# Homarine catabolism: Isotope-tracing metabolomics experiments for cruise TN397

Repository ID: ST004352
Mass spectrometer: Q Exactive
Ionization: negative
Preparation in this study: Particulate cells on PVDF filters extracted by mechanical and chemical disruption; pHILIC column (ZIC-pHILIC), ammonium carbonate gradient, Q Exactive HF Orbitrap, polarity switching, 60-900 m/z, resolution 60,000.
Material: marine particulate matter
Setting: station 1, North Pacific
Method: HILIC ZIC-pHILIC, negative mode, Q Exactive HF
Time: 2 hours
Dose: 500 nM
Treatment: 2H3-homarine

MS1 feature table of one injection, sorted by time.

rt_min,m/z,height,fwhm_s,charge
8.30,262.7387,1.2e5,23,-
8.30,143.9197,5.4e4,11,-
8.31,184.8222,1.8e5,44,-
8.31,160.8422,1.7e5,35,-
8.31,61.0367,1.2e5,11,-
8.31,141.9217,7.1e4,7,-
8.33,168.0494,1.5e5,184,-
8.33,87.0188,6.0e4,6,-
8.34,101.0232,8.5e4,15,-
8.36,107.0433,4.9e5,13,-
8.36,110.0349,4.3e5,28,-
8.36,93.0082,2.6e5,5,-
8.36,303.8866,2.4e5,5,-
8.36,301.8886,2.0e5,10,-
8.36,61.0359,1.4e5,38,-
8.36,94.9127,1.3e5,30,-
8.36,133.0591,1.1e5,11,-
8.37,71.0127,9.9e4,30,-
8.39,61.9981,1.3e5,12,-
8.39,264.7367,1.2e5,23,-
8.40,303.6812,8.2e4,19,-
8.40,124.0418,5.4e4,13,-
8.42,96.9763,4.3e5,126,-
8.42,121.0284,1.8e5,72,-
8.42,266.7344,5.5e4,6,-
8.42,226.9159,5.0e4,11,-
8.44,214.0807,1.3e5,9,-
8.44,78.8806,1.2e5,6,-
8.44,80.9535,1.1e5,8,-
8.44,176.9040,9.6e4,63,-
8.44,78.9542,9.3e4,6,-
8.45,256.8790,6.2e4,27,-
8.47,61.0174,5.5e5,12,-
8.47,79.0290,6.0e4,10,-
8.48,90.9702,1.7e5,39,-
8.48,61.0271,1.3e5,16,-
8.48,256.2363,6.4e4,49,-
8.48,191.0567,5.9e4,9,-
8.48,150.0300,4.9e4,51,-
8.50,255.8817,9.2e4,41,-
